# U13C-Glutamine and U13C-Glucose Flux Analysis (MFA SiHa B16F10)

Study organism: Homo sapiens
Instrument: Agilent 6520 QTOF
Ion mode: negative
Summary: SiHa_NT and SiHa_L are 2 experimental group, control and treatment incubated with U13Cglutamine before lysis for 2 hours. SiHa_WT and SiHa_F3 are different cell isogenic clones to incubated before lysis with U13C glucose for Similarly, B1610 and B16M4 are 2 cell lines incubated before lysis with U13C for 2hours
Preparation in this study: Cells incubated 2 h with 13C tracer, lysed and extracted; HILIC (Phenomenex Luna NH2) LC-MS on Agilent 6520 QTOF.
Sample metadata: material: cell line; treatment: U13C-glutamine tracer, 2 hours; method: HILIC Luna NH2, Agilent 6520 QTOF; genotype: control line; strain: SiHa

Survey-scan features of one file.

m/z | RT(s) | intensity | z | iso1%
85.030 | 249 | 4.1e3 | - | -
883.534 | 251 | 5.6e4 | 1 | 51
269.212 | 252 | 1.0e4 | - | -
763.519 | 252 | 4.2e3 | - | -
857.518 | 253 | 2.4e4 | 1 | 54
909.550 | 253 | 2.3e4 | - | -
342.158 | 253 | 4.7e3 | - | -
831.503 | 253 | 3.8e3 | - | -
298.149 | 254 | 1.6e4 | - | -
161.045 | 254 | 1.4e4 | - | -
869.551 | 254 | 5.1e3 | - | -
299.145 | 254 | 3.4e3 | - | -
89.025 | 255 | 3.0e4 | - | -
910.553 | 256 | 1.2e4 | - | -
101.025 | 256 | 6.4e3 | - | -
833.518 | 257 | 6.2e4 | 1 | 46
871.543 | 257 | 4.9e3 | - | -
131.035 | 257 | 4.1e3 | - | -
859.533 | 258 | 2.8e4 | 1 | 50
299.260 | 258 | 3.9e3 | - | -
807.502 | 259 | 1.8e4 | 1 | 51
821.523 | 259 | 3.5e3 | - | -
911.563 | 260 | 1.7e4 | 1 | 51
885.549 | 261 | 9.3e4 | 1 | 51
720.496 | 261 | 1.1e4 | 1 | 50
168.066 | 261 | 1.0e4 | - | -
775.549 | 262 | 9.8e3 | 1 | 54
847.539 | 262 | 5.3e3 | - | -
293.176 | 263 | 4.5e3 | 1 | 25
873.552 | 263 | 4.0e3 | 1 | 48
913.577 | 263 | 3.4e3 | - | -
199.170 | 264 | 6.3e3 | - | -
269.147 | 265 | 9.3e3 | - | -
861.550 | 266 | 4.1e4 | 1 | 49
297.138 | 268 | 1.7e4 | - | -
837.540 | 268 | 5.9e3 | - | -
835.533 | 270 | 3.8e4 | - | -
296.135 | 271 | 1.2e5 | - | -
198.074 | 272 | 6.3e3 | - | -
836.537 | 273 | 1.7e4 | - | -
285.106 | 274 | 5.9e3 | - | -
387.185 | 275 | 4.0e3 | - | -
405.154 | 277 | 1.6e4 | - | -
328.142 | 277 | 4.8e3 | - | -
255.133 | 280 | 1.1e4 | - | -
248.972 | 281 | 8.9e3 | - | -
116.072 | 282 | 4.5e5 | 1 | 7
271.101 | 282 | 1.1e4 | - | -
387.178 | 283 | 3.6e3 | - | -
253.123 | 285 | 6.1e3 | - | -
395.388 | 285 | 3.3e3 | - | -
373.174 | 287 | 1.1e4 | - | -
847.613 | 289 | 5.1e3 | - | -
465.173 | 291 | 5.7e3 | - | -
873.625 | 291 | 4.3e3 | 1 | 61
318.113 | 292 | 5.5e3 | - | -
840.575 | 292 | 4.1e3 | - | -
171.138 | 293 | 5.8e3 | 1 | 14
303.132 | 294 | 6.0e3 | - | -
344.134 | 295 | 4.1e4 | - | -
887.564 | 295 | 2.2e4 | 1 | 53
792.547 | 296 | 5.6e3 | - | -
790.558 | 299 | 1.3e4 | 1 | 48
816.575 | 299 | 1.2e4 | 1 | 53
345.137 | 299 | 8.4e3 | - | -
157.123 | 301 | 2.6e4 | 1 | 12
346.146 | 303 | 4.3e3 | - | -
165.074 | 307 | 2.5e4 | 1 | 12
318.108 | 307 | 5.4e3 | - | -
211.078 | 307 | 4.2e3 | - | -
866.587 | 309 | 4.6e3 | - | -
164.071 | 310 | 2.5e5 | - | -
746.512 | 310 | 1.5e4 | - | -
147.045 | 311 | 1.5e4 | - | -
204.084 | 312 | 1.0e4 | - | -
864.568 | 313 | 1.3e4 | - | -
129.056 | 313 | 4.3e3 | - | -
764.524 | 314 | 1.2e4 | 1 | 50
889.578 | 314 | 9.4e3 | 1 | 43
772.528 | 314 | 7.3e3 | - | -
421.174 | 315 | 8.4e3 | - | -
773.531 | 317 | 4.0e3 | - | -
863.565 | 318 | 2.6e4 | - | -
383.145 | 318 | 1.8e4 | 1 | 24
171.103 | 318 | 1.1e4 | - | -
714.507 | 318 | 7.0e3 | 1 | 48
865.572 | 318 | 4.8e3 | - | -
88.041 | 318 | 4.5e3 | - | -
203.082 | 319 | 7.6e4 | - | -
328.109 | 322 | 1.2e4 | - | -
148.043 | 325 | 3.2e4 | - | -
460.185 | 326 | 8.2e3 | 1 | 29
387.168 | 327 | 6.4e3 | - | -
842.588 | 331 | 4.5e3 | - | -
180.059 | 334 | 1.3e4 | - | -
239.076 | 335 | 3.9e4 | 1 | 11
359.119 | 338 | 7.6e3 | 1 | 30
179.056 | 340 | 1.8e5 | - | -
221.012 | 340 | 8.1e3 | 1 | 15
722.512 | 341 | 2.2e4 | 1 | 45
